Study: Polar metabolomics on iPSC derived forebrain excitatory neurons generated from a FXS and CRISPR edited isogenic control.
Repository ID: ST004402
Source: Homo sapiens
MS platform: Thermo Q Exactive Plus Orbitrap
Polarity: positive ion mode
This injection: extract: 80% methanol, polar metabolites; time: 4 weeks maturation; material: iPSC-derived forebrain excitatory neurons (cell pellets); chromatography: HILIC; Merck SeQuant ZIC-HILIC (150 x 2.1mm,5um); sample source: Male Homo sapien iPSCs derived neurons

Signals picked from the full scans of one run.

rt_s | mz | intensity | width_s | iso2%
382 | 158.064 | 5.5e4 | 12 | -
382 | 186.944 | 4.8e4 | 13 | -
382 | 178.072 | 3.9e4 | 16 | -
383 | 282.119 | 3.7e5 | 17 | -
383 | 166.107 | 1.8e5 | 14 | -
383 | 139.123 | 1.5e5 | 59 | -
383 | 164.067 | 1.4e5 | 48 | -
383 | 139.087 | 1.3e5 | 46 | -
383 | 405.199 | 9.6e4 | 30 | -
383 | 202.922 | 9.0e4 | 10 | -
383 | 212.033 | 8.9e4 | 19 | -
383 | 167.082 | 6.7e4 | 33 | -
383 | 416.373 | 4.6e4 | 20 | -
383 | 234.918 | 4.5e4 | 13 | -
383 | 180.044 | 3.9e4 | 12 | -
385 | 146.980 | 2.2e5 | 52 | -
385 | 156.991 | 2.0e5 | 39 | -
385 | 141.051 | 8.6e4 | 38 | -
385 | 137.984 | 6.9e4 | 16 | -
385 | 158.986 | 6.9e4 | 43 | -
385 | 236.149 | 4.6e4 | 15 | -
385 | 156.102 | 3.6e4 | 17 | -
385 | 83.086 | 3.4e4 | 12 | -
386 | 152.057 | 2.6e5 | 9 | -
386 | 100.040 | 6.1e4 | 39 | -
386 | 168.946 | 4.5e4 | 15 | -
386 | 105.066 | 4.4e4 | 22 | -
386 | 191.093 | 4.2e4 | 36 | -
386 | 71.061 | 3.9e4 | 20 | -
387 | 111.092 | 4.2e5 | 33 | -
387 | 115.123 | 4.0e5 | 29 | -
387 | 113.071 | 3.8e5 | 52 | -
387 | 101.071 | 1.5e5 | 56 | -
387 | 149.082 | 1.0e5 | 56 | -
387 | 237.052 | 9.1e4 | 10 | -
387 | 221.074 | 7.5e4 | 17 | -
387 | 89.071 | 7.2e4 | 43 | -
387 | 250.093 | 7.2e4 | 32 | -
387 | 240.142 | 6.8e4 | 41 | -
387 | 185.071 | 5.9e4 | 26 | -
387 | 261.030 | 4.5e4 | 9 | -
387 | 165.113 | 4.1e4 | 26 | -
389 | 174.039 | 2.7e5 | 14 | -
389 | 202.043 | 1.5e5 | 13 | -
389 | 187.108 | 1.2e5 | 25 | -
389 | 279.159 | 1.1e5 | 53 | -
389 | 186.112 | 1.0e5 | 46 | -
389 | 128.082 | 9.7e4 | 48 | -
389 | 161.096 | 8.7e4 | 51 | -
389 | 190.012 | 6.2e4 | 12 | -
389 | 165.102 | 5.6e4 | 41 | -
389 | 284.197 | 5.5e4 | 36 | -
389 | 212.081 | 5.1e4 | 28 | -
389 | 184.108 | 4.7e4 | 6 | -
389 | 142.134 | 4.4e4 | 33 | -
389 | 163.133 | 4.1e4 | 14 | -
390 | 178.107 | 2.1e5 | 13 | -
390 | 277.199 | 1.8e5 | 56 | -
390 | 240.180 | 1.7e5 | 7 | -
390 | 284.207 | 1.7e5 | 10 | -
390 | 232.118 | 9.6e4 | 30 | -
390 | 134.081 | 8.8e4 | 19 | -
390 | 138.103 | 8.3e4 | 46 | -
390 | 210.134 | 6.8e4 | 45 | -
390 | 142.098 | 6.5e4 | 39 | -
390 | 113.082 | 5.7e4 | 32 | -
390 | 302.123 | 4.9e4 | 16 | -
390 | 223.154 | 4.3e4 | 26 | -
390 | 149.096 | 3.9e4 | 17 | -
390 | 193.122 | 3.4e4 | 10 | -
392 | 122.071 | 3.3e5 | 26 | -
392 | 118.097 | 1.2e5 | 10 | -
392 | 217.118 | 1.2e5 | 19 | -
392 | 373.138 | 8.0e4 | 14 | -
392 | 150.066 | 6.2e4 | 22 | -
392 | 225.196 | 5.4e4 | 23 | -
392 | 260.113 | 5.2e4 | 22 | -
392 | 206.129 | 4.4e4 | 23 | -
392 | 171.138 | 4.2e4 | 25 | -
392 | 254.175 | 4.1e4 | 13 | -
392 | 254.150 | 3.7e4 | 13 | -
392 | 203.139 | 3.3e4 | 12 | -
393 | 212.103 | 1.4e5 | 19 | -
393 | 189.123 | 1.3e5 | 17 | -
393 | 212.106 | 1.3e5 | 10 | -
393 | 278.123 | 1.2e5 | 17 | -
393 | 222.108 | 1.2e5 | 16 | -
393 | 500.296 | 1.1e5 | 14 | -
393 | 119.086 | 9.8e4 | 52 | -
393 | 418.177 | 9.3e4 | 12 | -
393 | 396.195 | 8.7e4 | 9 | -
393 | 94.066 | 8.1e4 | 13 | -
393 | 234.185 | 7.1e4 | 41 | -
393 | 175.098 | 6.8e4 | 45 | -
393 | 153.077 | 6.4e4 | 32 | -
393 | 245.161 | 6.0e4 | 9 | -
393 | 220.925 | 5.8e4 | 14 | -
395 | 356.218 | 2.2e5 | 14 | -
395 | 148.097 | 1.9e5 | 58 | -
395 | 320.143 | 1.1e5 | 13 | -
395 | 335.086 | 5.6e4 | 10 | -
395 | 213.066 | 5.3e4 | 25 | -
395 | 452.127 | 4.9e4 | 9 | -
395 | 176.139 | 4.1e4 | 12 | -
395 | 210.124 | 4.1e4 | 12 | -
396 | 314.138 | 2.9e5 | 13 | -
396 | 195.121 | 1.7e5 | 115 | -
396 | 374.213 | 1.5e5 | 13 | -
396 | 313.067 | 1.4e5 | 12 | -
396 | 313.175 | 1.0e5 | 23 | -
396 | 121.032 | 7.2e4 | 12 | -
396 | 195.113 | 7.0e4 | 36 | -
396 | 341.103 | 6.9e4 | 12 | -
396 | 273.112 | 6.2e4 | 10 | -
396 | 291.123 | 5.2e4 | 17 | -
396 | 156.981 | 4.6e4 | 16 | -
396 | 227.139 | 3.5e4 | 14 | -
398 | 298.161 | 1.9e5 | 14 | -
398 | 291.085 | 1.8e5 | 10 | -
398 | 336.120 | 1.8e5 | 13 | -
398 | 470.143 | 1.6e5 | 7 | -
398 | 214.099 | 1.6e5 | 17 | -
398 | 261.144 | 1.4e5 | 16 | -
398 | 301.111 | 1.4e5 | 14 | -
398 | 365.207 | 1.0e5 | 30 | -
398 | 734.568 | 9.9e4 | 16 | -
398 | 170.065 | 8.5e4 | 17 | -
398 | 198.124 | 8.4e4 | 20 | -
398 | 285.148 | 6.9e4 | 12 | -
398 | 155.081 | 6.7e4 | 43 | -
398 | 185.128 | 6.7e4 | 39 | -
398 | 760.584 | 6.7e4 | 12 | -
398 | 221.092 | 6.2e4 | 12 | -
398 | 154.086 | 5.9e4 | 12 | -
398 | 228.123 | 5.7e4 | 17 | -
398 | 227.103 | 4.6e4 | 12 | -
398 | 351.143 | 3.8e4 | 13 | -
399 | 222.116 | 3.2e5 | 16 | -
399 | 238.086 | 2.3e5 | 14 | -
399 | 146.081 | 1.7e5 | 49 | -
399 | 160.108 | 1.3e5 | 12 | -
399 | 114.128 | 7.1e4 | 46 | -
399 | 154.134 | 6.6e4 | 17 | -
399 | 262.091 | 5.9e4 | 12 | -
399 | 315.062 | 5.8e4 | 10 | -
399 | 256.097 | 4.0e4 | 12 | -
400 | 72.084 | 3.6e5 | 12 | -
400 | 271.129 | 1.3e5 | 17 | -
400 | 190.071 | 9.6e4 | 16 | -
400 | 288.203 | 9.1e4 | 17 | -
400 | 293.080 | 8.2e4 | 9 | -
400 | 96.064 | 7.9e4 | 20 | -
400 | 256.059 | 6.2e4 | 16 | -
400 | 139.988 | 6.0e4 | 42 | -
402 | 188.092 | 3.2e5 | 12 | -
402 | 277.191 | 1.4e5 | 13 | -
402 | 223.075 | 1.1e5 | 10 | -
402 | 201.160 | 9.1e4 | 26 | -
402 | 229.118 | 8.2e4 | 22 | -
402 | 357.221 | 4.9e4 | 12 | -
402 | 178.098 | 4.8e4 | 35 | -
403 | 312.123 | 1.3e5 | 6 | -
403 | 279.093 | 7.8e4 | 13 | -
403 | 203.223 | 7.4e4 | 45 | -
403 | 71.062 | 6.0e4 | 9 | -
406 | 306.081 | 2.3e5 | 13 | -
406 | 354.169 | 1.3e5 | 10 | -
408 | 182.092 | 1.4e5 | 19 | -
408 | 200.184 | 1.3e5 | 51 | -
408 | 261.121 | 8.0e4 | 49 | -
409 | 251.054 | 2.6e5 | 20 | -
409 | 127.123 | 1.4e5 | 10 | -
409 | 208.133 | 1.3e5 | 10 | -
410 | 308.134 | 1.6e5 | 13 | -
412 | 98.060 | 4.6e5 | 17 | -
412 | 80.050 | 3.5e5 | 33 | -
412 | 96.081 | 2.1e5 | 19 | -
412 | 142.086 | 1.7e5 | 30 | -
412 | 228.232 | 1.2e5 | 62 | -
413 | 390.148 | 3.8e5 | 14 | -
413 | 499.207 | 2.5e5 | 11 | -
413 | 257.147 | 2.2e5 | 19 | -
413 | 371.122 | 1.9e5 | 22 | -
413 | 311.031 | 1.7e5 | 13 | -
413 | 142.948 | 1.6e5 | 11 | -
413 | 428.108 | 1.3e5 | 20 | -
415 | 297.080 | 4.5e5 | 16 | -
415 | 309.035 | 3.8e5 | 14 | -
415 | 294.130 | 2.0e5 | 14 | -
415 | 483.230 | 1.7e5 | 9 | -
415 | 287.053 | 1.6e5 | 14 | -
415 | 337.072 | 1.4e5 | 6 | -
416 | 240.588 | 2.9e5 | 16 | -
416 | 406.126 | 2.4e5 | 16 | -
416 | 252.048 | 2.2e5 | 29 | -
416 | 220.040 | 1.3e5 | 30 | -
418 | 79.042 | 3.7e5 | 26 | -
418 | 327.158 | 3.7e5 | 29 | -
418 | 437.133 | 9.0e4 | 11 | -
419 | 226.045 | 3.6e5 | 17 | -
419 | 365.105 | 1.7e5 | 24 | -
419 | 89.079 | 1.4e5 | 11 | -
420 | 236.072 | 3.0e5 | 23 | -
420 | 119.049 | 3.0e5 | 17 | -
420 | 91.055 | 2.9e5 | 24 | -
420 | 95.050 | 1.0e5 | 14 | -
420 | 277.083 | 9.8e4 | 13 | -
422 | 147.044 | 3.5e5 | 11 | -
422 | 84.081 | 1.7e5 | 76 | -
422 | 222.116 | 1.2e5 | 20 | -
422 | 328.161 | 1.1e5 | 12 | -
422 | 363.090 | 9.6e4 | 10 | -
423 | 241.154 | 2.2e5 | 17 | -
423 | 118.091 | 1.2e5 | 7 | -
423 | 142.948 | 1.1e5 | 39 | -
423 | 192.138 | 8.2e4 | 7 | -
425 | 445.165 | 4.1e5 | 30 | -
425 | 235.080 | 3.6e5 | 30 | -
425 | 202.108 | 8.4e4 | 14 | -
425 | 124.041 | 7.8e4 | 27 | -
425 | 155.118 | 7.8e4 | 16 | -
425 | 216.066 | 7.6e4 | 13 | -
426 | 255.101 | 2.1e5 | 14 | -
426 | 262.077 | 1.5e5 | 20 | -
426 | 139.087 | 1.3e5 | 16 | -
426 | 237.196 | 1.0e5 | 9 | -
426 | 137.082 | 1.0e5 | 13 | -
426 | 85.077 | 1.0e5 | 52 | -
426 | 179.154 | 9.4e4 | 35 | -
426 | 172.112 | 7.8e4 | 10 | -
426 | 143.118 | 5.7e4 | 14 | -
426 | 146.154 | 5.5e4 | 6 | -
426 | 169.097 | 5.4e4 | 26 | -
428 | 147.113 | 4.3e5 | 14 | -
428 | 130.086 | 3.5e5 | 32 | -
428 | 143.082 | 2.7e5 | 17 | -
428 | 129.102 | 2.1e5 | 35 | -
428 | 130.050 | 1.5e5 | 14 | -
428 | 200.027 | 1.1e5 | 12 | -
428 | 232.040 | 8.6e4 | 14 | -
428 | 112.051 | 7.7e4 | 16 | -
428 | 100.040 | 6.8e4 | 17 | -
428 | 149.082 | 5.9e4 | 36 | -
428 | 167.093 | 5.5e4 | 12 | -
428 | 195.088 | 5.1e4 | 9 | -
428 | 235.036 | 5.0e4 | 10 | -
429 | 140.082 | 1.7e5 | 38 | -
429 | 136.087 | 1.3e5 | 16 | -
429 | 118.091 | 1.2e5 | 14 | -
429 | 147.076 | 1.1e5 | 14 | -
429 | 139.050 | 7.2e4 | 62 | -
429 | 133.101 | 4.8e4 | 12 | -
429 | 164.082 | 4.6e4 | 32 | -
431 | 333.169 | 1.8e5 | 10 | -
431 | 229.155 | 1.4e5 | 17 | -
431 | 118.082 | 1.3e5 | 19 | -
431 | 101.071 | 9.5e4 | 33 | -
431 | 141.102 | 9.2e4 | 27 | -
431 | 186.160 | 5.7e4 | 56 | -
431 | 239.148 | 4.8e4 | 42 | -
431 | 170.117 | 4.8e4 | 26 | -
431 | 167.118 | 4.6e4 | 23 | -
431 | 195.113 | 4.5e4 | 7 | -
432 | 146.111 | 2.3e5 | 14 | -
432 | 201.087 | 1.5e5 | 14 | -
432 | 141.066 | 1.1e5 | 23 | -
432 | 146.127 | 9.9e4 | 20 | -
432 | 128.082 | 6.5e4 | 25 | -
432 | 198.123 | 5.2e4 | 19 | -
433 | 102.128 | 2.9e5 | 26 | -
433 | 166.097 | 7.5e4 | 32 | -
433 | 168.102 | 6.7e4 | 12 | -
433 | 122.007 | 6.2e4 | 16 | -
433 | 148.087 | 5.9e4 | 27 | -
433 | 176.092 | 5.9e4 | 20 | -
433 | 180.044 | 5.2e4 | 16 | -
433 | 187.108 | 5.1e4 | 26 | -
433 | 104.037 | 4.8e4 | 49 | -
433 | 185.128 | 4.4e4 | 42 | -
433 | 140.071 | 4.0e4 | 22 | -
433 | 272.186 | 3.4e4 | 17 | -
433 | 101.116 | 2.9e4 | 7 | -
435 | 164.067 | 2.1e5 | 33 | -
435 | 228.232 | 1.1e5 | 38 | -
435 | 157.989 | 1.1e5 | 19 | -
435 | 126.066 | 1.0e5 | 40 | -
435 | 186.944 | 8.2e4 | 13 | -
435 | 202.922 | 7.9e4 | 12 | -
435 | 105.074 | 7.7e4 | 22 | -
435 | 146.135 | 7.3e4 | 6 | -
435 | 146.174 | 5.6e4 | 12 | -
435 | 136.950 | 5.4e4 | 7 | -
435 | 158.118 | 5.3e4 | 54 | -
435 | 165.102 | 3.9e4 | 17 | -
435 | 204.087 | 2.8e4 | 7 | -
436 | 102.092 | 2.5e5 | 27 | -
436 | 163.110 | 2.3e5 | 13 | -
436 | 156.991 | 2.2e5 | 33 | -
436 | 103.039 | 1.1e5 | 14 | -
436 | 405.199 | 9.8e4 | 22 | -
436 | 132.121 | 5.8e4 | 33 | -
436 | 132.089 | 5.6e4 | 43 | -
436 | 166.975 | 5.6e4 | 9 | -
436 | 192.087 | 5.6e4 | 32 | -
436 | 150.103 | 5.5e4 | 36 | -
436 | 96.958 | 5.4e4 | 14 | -
436 | 82.014 | 5.3e4 | 22 | -
436 | 234.918 | 4.9e4 | 9 | -
436 | 184.181 | 3.7e4 | 10 | -
436 | 177.113 | 3.5e4 | 14 | -
438 | 152.082 | 1.1e5 | 46 | -
438 | 119.086 | 1.1e5 | 14 | -
438 | 125.038 | 9.0e4 | 32 | -
438 | 263.196 | 8.6e4 | 10 | -
438 | 212.033 | 8.2e4 | 16 | -
438 | 137.984 | 6.7e4 | 13 | -
438 | 172.133 | 6.6e4 | 33 | -
438 | 89.071 | 6.0e4 | 55 | -
438 | 416.373 | 6.0e4 | 22 | -
438 | 156.981 | 5.6e4 | 26 | -
438 | 115.964 | 4.9e4 | 17 | -
438 | 112.112 | 4.9e4 | 10 | -
438 | 170.129 | 4.3e4 | 27 | -
438 | 123.092 | 4.2e4 | 22 | -
438 | 100.051 | 4.2e4 | 52 | -
438 | 109.101 | 4.0e4 | 51 | -
439 | 97.992 | 2.9e5 | 35 | -
439 | 166.123 | 6.4e4 | 17 | -
439 | 244.129 | 5.0e4 | 16 | -
439 | 160.097 | 4.9e4 | 14 | -
439 | 162.929 | 4.9e4 | 10 | -
439 | 388.342 | 4.8e4 | 29 | -
439 | 120.972 | 4.7e4 | 10 | -
439 | 89.060 | 4.2e4 | 12 | -
441 | 162.107 | 4.2e5 | 14 | -
441 | 146.112 | 2.7e5 | 16 | -
441 | 144.927 | 9.4e4 | 19 | -
441 | 164.930 | 8.9e4 | 35 | -
441 | 162.091 | 8.2e4 | 14 | -
441 | 146.100 | 6.5e4 | 20 | -
441 | 220.071 | 4.9e4 | 9 | -
442 | 173.092 | 3.2e5 | 16 | -
442 | 278.123 | 1.6e5 | 29 | -
442 | 141.051 | 8.4e4 | 27 | -
442 | 157.028 | 5.0e4 | 7 | -
442 | 156.138 | 4.9e4 | 17 | -
442 | 810.132 | 4.7e4 | 12 | -
442 | 274.187 | 4.7e4 | 12 | -
442 | 180.138 | 4.1e4 | 12 | -
442 | 220.925 | 4.0e4 | 19 | -
442 | 137.107 | 3.6e4 | 14 | -
444 | 213.123 | 1.6e5 | 13 | -
444 | 303.137 | 1.2e5 | 13 | -
444 | 385.128 | 8.7e4 | 10 | -
444 | 428.275 | 6.4e4 | 20 | -
444 | 284.197 | 6.3e4 | 17 | -
444 | 124.043 | 5.1e4 | 16 | -
444 | 124.059 | 4.4e4 | 14 | -
444 | 218.102 | 4.3e4 | 13 | -
444 | 121.065 | 3.2e4 | 6 | -
444 | 188.107 | 3.1e4 | 16 | -
445 | 115.087 | 3.3e5 | 12 | -
445 | 210.017 | 2.6e5 | 13 | -
445 | 102.055 | 1.6e5 | 26 | -
445 | 116.107 | 1.5e5 | 26 | -
445 | 112.076 | 6.3e4 | 51 | -
445 | 156.102 | 3.9e4 | 30 | -
445 | 237.164 | 3.3e4 | 17 | -
445 | 163.133 | 3.3e4 | 13 | -
446 | 222.112 | 8.5e4 | 30 | -
446 | 261.127 | 6.7e4 | 10 | -
446 | 175.098 | 3.9e4 | 13 | -
446 | 205.097 | 3.4e4 | 9 | -
446 | 195.113 | 3.3e4 | 22 | -
448 | 188.035 | 3.7e5 | 14 | -
448 | 98.072 | 3.6e5 | 20 | -
448 | 74.024 | 1.4e5 | 12 | -
448 | 118.091 | 9.7e4 | 49 | -
448 | 183.149 | 7.7e4 | 33 | -
448 | 326.280 | 4.0e4 | 9 | -
448 | 150.027 | 4.0e4 | 9 | -
448 | 154.053 | 3.0e4 | 22 | -
448 | 180.129 | 2.6e4 | 6 | -
449 | 247.129 | 2.5e5 | 16 | -
449 | 150.128 | 2.1e5 | 22 | -
449 | 220.133 | 1.0e5 | 36 | -
449 | 75.027 | 9.6e4 | 14 | -
449 | 101.017 | 8.2e4 | 13 | -
449 | 137.082 | 7.2e4 | 23 | -
449 | 103.087 | 5.1e4 | 27 | -
449 | 181.097 | 4.4e4 | 9 | -
449 | 170.092 | 4.3e4 | 9 | -
449 | 108.081 | 4.0e4 | 30 | -
449 | 278.202 | 3.3e4 | 6 | -
449 | 206.067 | 3.3e4 | 35 | -
449 | 294.032 | 2.7e4 | 7 | -
449 | 110.097 | 2.4e4 | 9 | -
451 | 224.113 | 1.0e5 | 13 | -
451 | 313.176 | 8.4e4 | 32 | -
451 | 234.185 | 7.9e4 | 38 | -
